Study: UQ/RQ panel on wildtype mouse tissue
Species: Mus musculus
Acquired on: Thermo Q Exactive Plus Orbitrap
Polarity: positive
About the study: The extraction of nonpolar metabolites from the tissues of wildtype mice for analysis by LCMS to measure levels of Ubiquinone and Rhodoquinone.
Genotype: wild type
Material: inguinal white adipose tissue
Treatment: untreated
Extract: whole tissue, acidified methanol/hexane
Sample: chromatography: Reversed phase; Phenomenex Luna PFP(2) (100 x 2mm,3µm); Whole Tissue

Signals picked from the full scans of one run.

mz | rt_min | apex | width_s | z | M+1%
857.759 | 3.56 | 8.5e4 | 2 | - | -
601.523 | 3.56 | 6.9e4 | 2 | 1 | 40
603.534 | 3.56 | 6.5e4 | 2 | 1 | 38
773.446 | 3.56 | 6.1e4 | 5 | - | -
855.743 | 3.56 | 5.8e4 | 2 | - | -
625.394 | 3.56 | 5.6e4 | 2 | - | -
701.409 | 3.56 | 5.3e4 | 2 | 1 | 45
663.455 | 3.68 | 1.9e5 | 2 | - | -
790.557 | 3.96 | 5.7e4 | 31 | 1 | 48
752.559 | 4.03 | 9.7e4 | 13 | 1 | 52
760.586 | 4.07 | 5.2e4 | 24 | - | -
628.197 | 4.08 | 5.9e5 | 2 | 1 | 60
812.508 | 4.09 | 1.6e5 | 7 | 1 | 54
634.449 | 4.09 | 7.6e4 | 25 | - | -
817.459 | 4.10 | 5.0e4 | 12 | 1 | 53
879.759 | 4.11 | 5.5e4 | 7 | - | -
601.525 | 4.12 | 2.7e5 | 7 | 1 | 41
603.538 | 4.12 | 2.4e5 | 7 | 1 | 37
855.754 | 4.12 | 8.6e4 | 7 | 1 | 63
871.746 | 4.12 | 7.4e4 | 7 | - | -
853.741 | 4.12 | 7.1e4 | 5 | - | -
857.770 | 4.12 | 6.8e4 | 6 | - | -
617.526 | 4.12 | 6.0e4 | 7 | - | -
615.494 | 4.12 | 5.4e4 | 7 | - | -
773.445 | 4.12 | 5.1e4 | 12 | - | -
614.484 | 4.12 | 4.9e4 | 20 | - | -
610.622 | 4.13 | 5.1e4 | 14 | 1 | 41
685.389 | 4.14 | 1.0e5 | 11 | - | -
672.526 | 4.15 | 7.5e4 | 15 | - | -
665.460 | 4.15 | 7.3e4 | 13 | - | -
716.553 | 4.15 | 5.4e4 | 24 | - | -
872.768 | 4.15 | 5.3e4 | 17 | - | -
628.500 | 4.16 | 8.7e4 | 17 | - | -
722.507 | 4.16 | 7.7e4 | 15 | 1 | 41
688.523 | 4.16 | 5.8e4 | 22 | - | -
686.545 | 4.16 | 5.3e4 | 14 | 1 | 48
642.519 | 4.17 | 6.5e4 | 10 | - | -
620.438 | 4.18 | 1.4e5 | 30 | 1 | 48
642.508 | 4.18 | 7.0e4 | 9 | 1 | 41
619.448 | 4.18 | 5.8e4 | 10 | - | -
752.499 | 4.18 | 5.0e4 | 5 | 1 | 42
708.493 | 4.19 | 1.0e5 | 23 | 1 | 51
648.481 | 4.19 | 7.3e4 | 12 | 2 | 59
934.579 | 4.20 | 8.2e4 | 6 | - | -
706.521 | 4.20 | 7.9e4 | 11 | 2 | 66
764.558 | 4.20 | 6.3e4 | 13 | - | -
612.504 | 4.20 | 5.2e4 | 12 | - | -
700.550 | 4.20 | 5.1e4 | 16 | - | -
603.458 | 4.21 | 9.1e4 | 10 | 2 | 76
856.517 | 4.21 | 6.9e4 | 9 | 1 | 63
621.435 | 4.21 | 5.8e4 | 18 | - | -
678.478 | 4.22 | 7.4e4 | 24 | - | -
702.216 | 4.23 | 7.9e5 | 2 | 1 | 68
615.369 | 4.23 | 9.0e4 | 2 | 1 | 40
685.413 | 4.24 | 1.0e5 | 17 | - | -
677.499 | 4.24 | 8.2e4 | 12 | 2 | 66
729.420 | 4.24 | 7.9e4 | 31 | - | -
669.416 | 4.24 | 7.7e4 | 30 | - | -
607.392 | 4.24 | 7.4e4 | 3 | 1 | 33
735.546 | 4.24 | 7.2e4 | 10 | 2 | 64
936.737 | 4.24 | 5.8e4 | 8 | - | -
632.486 | 4.27 | 1.5e5 | 12 | 2 | 64
822.607 | 4.27 | 5.3e4 | 10 | 2 | 59
690.528 | 4.28 | 1.9e5 | 10 | 2 | 72
661.511 | 4.28 | 1.8e5 | 11 | 2 | 69
719.549 | 4.28 | 1.7e5 | 10 | 2 | 79
793.583 | 4.28 | 6.7e4 | 11 | 2 | 67
641.365 | 4.29 | 1.3e5 | 36 | - | -
962.628 | 4.30 | 1.2e5 | 5 | 1 | 70
657.509 | 4.31 | 7.2e4 | 25 | - | -
629.475 | 4.31 | 6.3e4 | 26 | - | -
656.507 | 4.31 | 6.2e4 | 10 | - | -
785.575 | 4.31 | 4.9e4 | 17 | - | -
631.484 | 4.32 | 6.3e4 | 27 | - | -
601.515 | 4.32 | 6.2e4 | 12 | - | -
914.739 | 4.32 | 5.1e4 | 6 | - | -
777.589 | 4.33 | 1.4e5 | 9 | 2 | 76
619.426 | 4.33 | 6.5e4 | 7 | - | -
655.494 | 4.33 | 5.4e4 | 22 | - | -
748.568 | 4.34 | 1.7e5 | 9 | 2 | 79
720.551 | 4.34 | 8.3e4 | 10 | - | -
898.783 | 4.34 | 7.4e4 | 21 | - | -
925.691 | 4.34 | 6.9e4 | 20 | 1 | 60
647.467 | 4.34 | 5.9e4 | 18 | - | -
673.484 | 4.34 | 5.7e4 | 28 | - | -
696.472 | 4.35 | 9.8e4 | 2 | 1 | 48
776.234 | 4.36 | 5.0e5 | 2 | 1 | 77
806.609 | 4.36 | 1.0e5 | 7 | 2 | 96
724.501 | 4.36 | 9.5e4 | 2 | 1 | 54
864.646 | 4.39 | 8.1e4 | 8 | 2 | 61
835.629 | 4.39 | 7.6e4 | 8 | 2 | 87
906.664 | 4.39 | 6.5e4 | 21 | - | -
658.512 | 4.39 | 5.6e4 | 26 | - | -
879.622 | 4.39 | 5.0e4 | 9 | - | -
951.699 | 4.46 | 5.0e4 | 14 | - | -
614.626 | 4.47 | 8.5e4 | 44 | - | -
886.716 | 4.47 | 7.3e4 | 15 | - | -
857.664 | 4.47 | 6.5e4 | 7 | - | -
940.745 | 4.47 | 6.3e4 | 16 | - | -
929.673 | 4.47 | 6.3e4 | 15 | - | -
841.699 | 4.47 | 6.3e4 | 18 | - | -
850.253 | 4.49 | 4.0e5 | 3 | 1 | 81
889.664 | 4.50 | 8.5e4 | 4 | - | -
803.602 | 4.50 | 5.3e4 | 5 | - | -
712.468 | 4.51 | 1.6e5 | 2 | - | -
695.448 | 4.51 | 6.3e4 | 3 | - | -
932.684 | 4.51 | 5.8e4 | 20 | - | -
634.545 | 4.52 | 1.1e5 | 3 | 1 | 50
617.516 | 4.52 | 1.1e5 | 3 | 1 | 45
639.497 | 4.52 | 7.6e4 | 4 | - | -
835.578 | 4.52 | 6.8e4 | 5 | - | -
684.556 | 4.52 | 5.2e4 | 4 | - | -
699.508 | 4.52 | 5.1e4 | 6 | - | -
642.519 | 4.52 | 5.0e4 | 10 | - | -
962.772 | 4.53 | 2.9e5 | 2 | - | -
967.722 | 4.53 | 1.5e5 | 3 | 1 | 65
607.392 | 4.53 | 1.4e5 | 3 | - | -
830.635 | 4.53 | 1.2e5 | 4 | 1 | 64
694.555 | 4.53 | 1.1e5 | 7 | - | -
686.557 | 4.53 | 1.0e5 | 4 | 1 | 56
939.740 | 4.53 | 9.7e4 | 22 | - | -
744.568 | 4.53 | 9.5e4 | 4 | 1 | 70
615.584 | 4.53 | 8.6e4 | 6 | - | -
691.509 | 4.53 | 7.8e4 | 4 | - | -
652.451 | 4.53 | 6.6e4 | 2 | - | -
714.596 | 4.53 | 5.8e4 | 4 | - | -
829.623 | 4.53 | 5.6e4 | 11 | - | -
757.617 | 4.53 | 5.6e4 | 5 | - | -
940.726 | 4.53 | 5.4e4 | 3 | - | -
695.571 | 4.53 | 5.4e4 | 6 | - | -
941.708 | 4.54 | 1.7e5 | 4 | 1 | 67
720.576 | 4.54 | 1.7e5 | 4 | - | -
610.634 | 4.54 | 1.2e5 | 3 | 1 | 36
718.560 | 4.54 | 1.1e5 | 2 | - | -
659.530 | 4.54 | 9.9e4 | 5 | - | -
905.660 | 4.54 | 9.7e4 | 23 | - | -
923.746 | 4.54 | 9.2e4 | 23 | - | -
758.582 | 4.54 | 8.8e4 | 4 | 1 | 72
898.768 | 4.54 | 8.4e4 | 14 | - | -
721.589 | 4.54 | 7.5e4 | 3 | - | -
705.522 | 4.54 | 7.2e4 | 6 | - | -
886.708 | 4.54 | 7.1e4 | 7 | - | -
772.607 | 4.54 | 6.7e4 | 8 | - | -
725.521 | 4.54 | 6.4e4 | 4 | - | -
957.689 | 4.54 | 6.3e4 | 6 | - | -
857.658 | 4.54 | 6.0e4 | 18 | 1 | 80
729.573 | 4.54 | 6.0e4 | 4 | - | -
958.712 | 4.54 | 5.6e4 | 6 | - | -
746.587 | 4.54 | 5.5e4 | 4 | - | -
624.607 | 4.54 | 5.4e4 | 8 | - | -
770.606 | 4.54 | 5.4e4 | 4 | - | -
952.733 | 4.54 | 5.4e4 | 12 | - | -
903.669 | 4.54 | 5.3e4 | 9 | - | -
788.607 | 4.54 | 5.3e4 | 4 | - | -
728.596 | 4.54 | 5.3e4 | 3 | - | -
953.725 | 4.54 | 5.0e4 | 20 | - | -
899.745 | 4.54 | 5.0e4 | 6 | - | -
877.651 | 4.54 | 4.9e4 | 5 | - | -
852.700 | 4.54 | 4.9e4 | 7 | - | -
698.598 | 4.55 | 6.1e4 | 4 | - | -
724.621 | 4.55 | 6.0e4 | 4 | - | -
787.603 | 4.55 | 5.8e4 | 6 | - | -
632.491 | 4.55 | 5.6e4 | 3 | - | -
679.459 | 4.57 | 5.6e4 | 7 | - | -
647.462 | 4.59 | 2.3e5 | 4 | 1 | 47
692.514 | 4.59 | 7.4e4 | 3 | 1 | 45
961.802 | 4.60 | 8.3e4 | 5 | - | -
722.600 | 4.60 | 6.0e4 | 7 | 1 | 41
786.613 | 4.60 | 5.9e4 | 6 | - | -
960.768 | 4.60 | 5.6e4 | 9 | - | -
696.573 | 4.61 | 7.5e4 | 3 | 1 | 51
727.559 | 4.61 | 7.2e4 | 6 | - | -
726.572 | 4.61 | 6.2e4 | 2 | - | -
604.537 | 4.62 | 5.9e4 | 20 | - | -
785.587 | 4.62 | 5.4e4 | 12 | - | -
955.721 | 4.62 | 5.2e4 | 9 | 1 | 77
629.476 | 4.62 | 5.0e4 | 62 | - | -
601.523 | 4.63 | 1.8e5 | 3 | 1 | 34
905.664 | 4.63 | 1.5e5 | 11 | - | -
918.715 | 4.63 | 1.2e5 | 25 | - | -
615.495 | 4.63 | 8.6e4 | 3 | - | -
903.660 | 4.63 | 8.5e4 | 19 | 1 | 68
641.515 | 4.63 | 8.1e4 | 2 | - | -
634.982 | 4.63 | 7.9e4 | 3 | 1 | 44
636.560 | 4.63 | 7.8e4 | 2 | - | -
898.750 | 4.63 | 7.0e4 | 6 | - | -
924.750 | 4.63 | 6.9e4 | 17 | - | -
719.542 | 4.63 | 6.8e4 | 4 | - | -
943.728 | 4.63 | 6.7e4 | 8 | - | -
631.479 | 4.63 | 6.5e4 | 7 | - | -
927.704 | 4.63 | 6.4e4 | 27 | - | -
642.516 | 4.63 | 6.1e4 | 4 | - | -
621.975 | 4.63 | 5.8e4 | 3 | 1 | 36
969.742 | 4.63 | 5.6e4 | 4 | 1 | 67
859.663 | 4.63 | 5.5e4 | 9 | - | -
858.671 | 4.63 | 5.4e4 | 8 | - | -
899.724 | 4.63 | 5.2e4 | 6 | - | -
853.651 | 4.64 | 1.3e5 | 12 | - | -
854.668 | 4.64 | 9.2e4 | 4 | - | -
882.668 | 4.64 | 8.6e4 | 28 | - | -
887.691 | 4.64 | 8.0e4 | 23 | - | -
827.633 | 4.64 | 7.4e4 | 2 | - | -
671.464 | 4.64 | 6.3e4 | 46 | - | -
655.493 | 4.64 | 6.2e4 | 6 | - | -
952.731 | 4.64 | 5.2e4 | 5 | - | -
848.715 | 4.64 | 5.1e4 | 4 | - | -
879.665 | 4.65 | 1.8e5 | 4 | 1 | 67
618.572 | 4.65 | 5.1e4 | 5 | - | -
924.271 | 4.66 | 1.8e5 | 2 | 1 | 82
879.660 | 4.66 | 1.3e5 | 10 | - | -
707.517 | 4.66 | 6.0e4 | 2 | - | -
778.689 | 4.66 | 5.2e4 | 4 | 1 | 48
623.387 | 4.67 | 1.0e6 | 2 | 1 | 41
724.504 | 4.67 | 3.3e5 | 2 | 1 | 49
696.474 | 4.67 | 2.2e5 | 2 | 1 | 59
752.526 | 4.67 | 1.9e5 | 5 | - | -
679.451 | 4.67 | 1.1e5 | 2 | - | -
872.728 | 4.67 | 7.3e4 | 8 | 1 | 74
766.532 | 4.67 | 5.8e4 | 7 | - | -
634.451 | 4.67 | 5.5e4 | 303 | - | -
833.597 | 4.69 | 8.3e4 | 4 | - | -
663.455 | 4.70 | 2.3e7 | 4 | 1 | 46
680.480 | 4.70 | 8.0e6 | 4 | 1 | 46
685.435 | 4.70 | 2.8e6 | 4 | 1 | 48
701.410 | 4.70 | 1.4e6 | 4 | 1 | 47
607.392 | 4.70 | 6.3e5 | 4 | 1 | 44
726.460 | 4.70 | 3.1e5 | 4 | 1 | 53
807.405 | 4.70 | 2.0e5 | 4 | 1 | 69
732.939 | 4.70 | 2.0e5 | 2 | 1 | 63
663.219 | 4.70 | 1.6e5 | 4 | 1 | 49
663.689 | 4.70 | 1.4e5 | 4 | 1 | 50
774.567 | 4.70 | 7.6e4 | 5 | - | -
773.577 | 4.70 | 7.4e4 | 4 | - | -
706.497 | 4.70 | 7.1e4 | 5 | - | -
947.677 | 4.70 | 6.9e4 | 13 | - | -
704.405 | 4.70 | 6.8e4 | 3 | - | -
688.431 | 4.70 | 5.7e4 | 4 | - | -
691.908 | 4.70 | 5.4e4 | 2 | - | -
663.153 | 4.70 | 5.3e4 | 3 | - | -
752.948 | 4.70 | 5.1e4 | 2 | - | -
708.511 | 4.71 | 4.9e6 | 5 | 1 | 50
736.542 | 4.71 | 2.1e6 | 4 | 1 | 49
750.521 | 4.71 | 6.7e5 | 5 | 1 | 54
762.554 | 4.71 | 3.4e5 | 4 | 1 | 54
792.601 | 4.71 | 2.5e5 | 4 | 1 | 81
836.568 | 4.71 | 1.9e5 | 4 | 1 | 62
975.770 | 4.71 | 1.5e5 | 4 | 1 | 77
806.405 | 4.71 | 1.5e5 | 3 | - | -
797.375 | 4.71 | 1.4e5 | 3 | 1 | 80
906.692 | 4.71 | 1.3e5 | 8 | - | -
931.684 | 4.71 | 1.3e5 | 7 | - | -
722.513 | 4.71 | 1.3e5 | 4 | - | -
922.753 | 4.71 | 1.1e5 | 47 | - | -
923.720 | 4.71 | 1.0e5 | 15 | - | -
932.700 | 4.71 | 9.9e4 | 14 | - | -
766.379 | 4.71 | 8.8e4 | 3 | 1 | 64
796.378 | 4.71 | 8.0e4 | 3 | - | -
775.560 | 4.71 | 6.9e4 | 7 | - | -
871.734 | 4.71 | 5.7e4 | 4 | - | -
731.488 | 4.72 | 2.1e5 | 6 | - | -
788.643 | 4.72 | 7.7e4 | 2 | 1 | 51
847.685 | 4.72 | 7.5e4 | 7 | - | -
814.653 | 4.72 | 5.5e4 | 16 | 1 | 70
819.588 | 4.72 | 5.1e4 | 7 | - | -
834.595 | 4.72 | 5.0e4 | 3 | - | -
861.645 | 4.73 | 9.9e4 | 6 | - | -
828.690 | 4.73 | 5.4e4 | 3 | - | -
887.679 | 4.74 | 1.5e5 | 12 | - | -
957.713 | 4.74 | 7.5e4 | 10 | - | -
848.688 | 4.74 | 7.2e4 | 7 | - | -
888.668 | 4.75 | 8.3e4 | 4 | - | -
854.679 | 4.75 | 6.4e4 | 6 | - | -
632.585 | 4.75 | 6.2e4 | 5 | 1 | 42
880.680 | 4.76 | 1.0e5 | 5 | - | -
874.703 | 4.76 | 7.8e4 | 7 | - | -
873.700 | 4.76 | 7.1e4 | 5 | - | -
958.736 | 4.76 | 6.7e4 | 8 | - | -
690.631 | 4.76 | 6.5e4 | 4 | 1 | 43
952.749 | 4.76 | 5.3e4 | 4 | - | -
913.709 | 4.77 | 2.0e5 | 18 | 1 | 60
934.721 | 4.77 | 1.9e5 | 17 | - | -
939.721 | 4.77 | 1.7e5 | 12 | 1 | 68
728.586 | 4.77 | 1.3e5 | 3 | - | -
899.703 | 4.77 | 1.1e5 | 6 | 1 | 86
729.580 | 4.77 | 8.6e4 | 3 | - | -
928.744 | 4.77 | 7.7e4 | 7 | - | -
749.511 | 4.77 | 7.0e4 | 3 | - | -
733.533 | 4.77 | 6.2e4 | 4 | 1 | 48
955.685 | 4.77 | 5.9e4 | 2 | 1 | 70
755.580 | 4.77 | 5.1e4 | 6 | - | -
861.657 | 4.78 | 1.3e5 | 6 | - | -
683.526 | 4.78 | 1.1e5 | 4 | 1 | 43
960.752 | 4.78 | 9.5e4 | 12 | - | -
830.687 | 4.78 | 9.4e4 | 10 | 1 | 56
965.714 | 4.78 | 9.0e4 | 14 | 1 | 67
835.638 | 4.78 | 8.9e4 | 7 | - | -
730.592 | 4.78 | 8.8e4 | 2 | - | -
862.645 | 4.78 | 7.3e4 | 7 | - | -
953.734 | 4.78 | 6.3e4 | 11 | - | -
809.635 | 4.78 | 6.1e4 | 6 | - | -
821.664 | 4.78 | 5.6e4 | 6 | - | -
795.636 | 4.78 | 5.6e4 | 4 | - | -
851.621 | 4.78 | 5.6e4 | 4 | - | -
704.585 | 4.79 | 5.8e5 | 3 | 1 | 48
855.668 | 4.79 | 4.0e5 | 4 | 1 | 68
881.678 | 4.79 | 3.9e5 | 6 | - | -
882.696 | 4.79 | 2.6e5 | 7 | - | -
725.510 | 4.79 | 2.3e5 | 4 | 1 | 43
678.571 | 4.79 | 2.0e5 | 4 | 1 | 51
876.726 | 4.79 | 1.7e5 | 9 | - | -
710.534 | 4.79 | 1.5e5 | 3 | 1 | 24
829.657 | 4.79 | 1.2e5 | 5 | - | -
811.647 | 4.79 | 9.4e4 | 4 | 1 | 58
652.552 | 4.79 | 9.2e4 | 6 | - | -
687.557 | 4.79 | 8.8e4 | 5 | - | -
967.737 | 4.79 | 6.5e4 | 3 | 1 | 56
954.762 | 4.79 | 6.2e4 | 9 | - | -
850.711 | 4.80 | 1.9e5 | 8 | 1 | 43
628.605 | 4.80 | 1.3e5 | 4 | 1 | 38
806.695 | 4.80 | 8.0e4 | 19 | 1 | 40
824.701 | 4.80 | 7.1e4 | 3 | - | -
825.618 | 4.80 | 6.7e4 | 7 | 1 | 53
646.609 | 4.81 | 1.7e5 | 5 | 1 | 44
925.693 | 4.81 | 1.5e5 | 33 | - | -
699.497 | 4.81 | 1.3e5 | 4 | 1 | 38
673.482 | 4.81 | 1.1e5 | 4 | 1 | 44
657.507 | 4.81 | 1.1e5 | 6 | 1 | 52
841.696 | 4.81 | 7.8e4 | 17 | - | -
871.721 | 4.81 | 6.8e4 | 4 | - | -
801.598 | 4.81 | 5.8e4 | 8 | - | -
936.735 | 4.82 | 3.4e5 | 4 | - | -
930.795 | 4.82 | 1.6e5 | 2 | - | -
951.701 | 4.82 | 1.5e5 | 15 | 1 | 55
904.778 | 4.82 | 1.3e5 | 9 | - | -
647.469 | 4.82 | 5.7e4 | 6 | - | -
915.702 | 4.83 | 3.2e5 | 17 | 1 | 65
875.717 | 4.83 | 1.9e5 | 6 | - | -
949.687 | 4.83 | 9.4e4 | 26 | 1 | 66
853.639 | 4.83 | 8.0e4 | 9 | - | -
929.682 | 4.83 | 7.6e4 | 13 | - | -
849.703 | 4.84 | 2.2e5 | 7 | - | -
932.673 | 4.84 | 1.3e5 | 6 | - | -
880.663 | 4.84 | 8.8e4 | 7 | - | -
620.605 | 4.84 | 5.5e4 | 4 | 1 | 50
602.597 | 4.84 | 5.0e4 | 5 | - | -
823.689 | 4.85 | 1.4e5 | 7 | - | -
790.662 | 4.85 | 8.9e4 | 4 | 1 | 44
889.687 | 4.86 | 3.6e5 | 8 | 1 | 56
858.715 | 4.86 | 2.6e5 | 17 | 1 | 57
863.670 | 4.86 | 2.5e5 | 17 | 1 | 55
936.746 | 4.86 | 2.5e5 | 13 | - | -
879.629 | 4.86 | 1.6e5 | 7 | - | -
914.706 | 4.86 | 9.9e4 | 3 | - | -
899.687 | 4.86 | 9.8e4 | 7 | - | -
769.598 | 4.86 | 9.3e4 | 5 | - | -
764.642 | 4.86 | 8.9e4 | 4 | 1 | 52
940.723 | 4.86 | 8.9e4 | 6 | - | -
795.616 | 4.86 | 8.2e4 | 4 | - | -
958.703 | 4.86 | 6.6e4 | 7 | - | -
718.599 | 4.86 | 4.9e4 | 3 | - | -
884.723 | 4.87 | 4.0e5 | 9 | - | -
928.761 | 4.87 | 1.1e5 | 4 | - | -
902.746 | 4.87 | 9.9e4 | 14 | - | -
878.759 | 4.88 | 1.4e5 | 9 | - | -
852.741 | 4.88 | 6.6e4 | 3 | - | -
985.744 | 4.90 | 5.7e4 | 7 | - | -
963.773 | 4.90 | 5.4e4 | 10 | - | -
959.731 | 4.91 | 1.1e5 | 12 | - | -
998.290 | 4.91 | 8.8e4 | 4 | 1 | 74
660.615 | 4.91 | 6.8e4 | 5 | 1 | 43
753.532 | 4.92 | 7.8e4 | 4 | 1 | 55
732.626 | 4.92 | 7.2e4 | 4 | - | -
607.528 | 4.92 | 4.9e4 | 5 | 1 | 46
610.627 | 4.93 | 1.8e5 | 17 | - | -
856.669 | 4.94 | 9.6e4 | 7 | - | -
706.599 | 4.95 | 3.9e5 | 4 | 1 | 53
711.553 | 4.95 | 2.7e5 | 3 | 1 | 45
727.530 | 4.95 | 2.7e5 | 4 | 1 | 45
837.658 | 4.95 | 1.8e5 | 7 | 1 | 56
854.652 | 4.95 | 5.9e4 | 10 | - | -
659.529 | 4.95 | 5.3e4 | 7 | - | -
891.704 | 4.96 | 1.1e6 | 8 | 1 | 61
917.720 | 4.96 | 1.0e6 | 5 | 1 | 63
865.690 | 4.96 | 7.3e5 | 9 | 1 | 56
877.732 | 4.96 | 6.2e5 | 4 | 1 | 69
680.584 | 4.96 | 4.3e5 | 3 | 1 | 47
908.694 | 4.96 | 3.4e5 | 8 | - | -
839.678 | 4.96 | 3.3e5 | 10 | 1 | 56
701.514 | 4.96 | 3.0e5 | 4 | 1 | 48
685.541 | 4.96 | 2.7e5 | 4 | 1 | 51
857.683 | 4.96 | 2.5e5 | 6 | - | -
834.722 | 4.96 | 2.4e5 | 10 | - | -
879.762 | 4.96 | 1.7e5 | 3 | - | -
647.463 | 4.96 | 1.7e5 | 4 | 1 | 44
813.662 | 4.96 | 1.4e5 | 6 | 1 | 54
832.707 | 4.96 | 1.4e5 | 17 | - | -
799.697 | 4.96 | 1.0e5 | 9 | 1 | 53
616.596 | 4.96 | 1.0e5 | 7 | 1 | 34
811.653 | 4.96 | 9.4e4 | 7 | - | -
828.636 | 4.96 | 8.4e4 | 4 | - | -
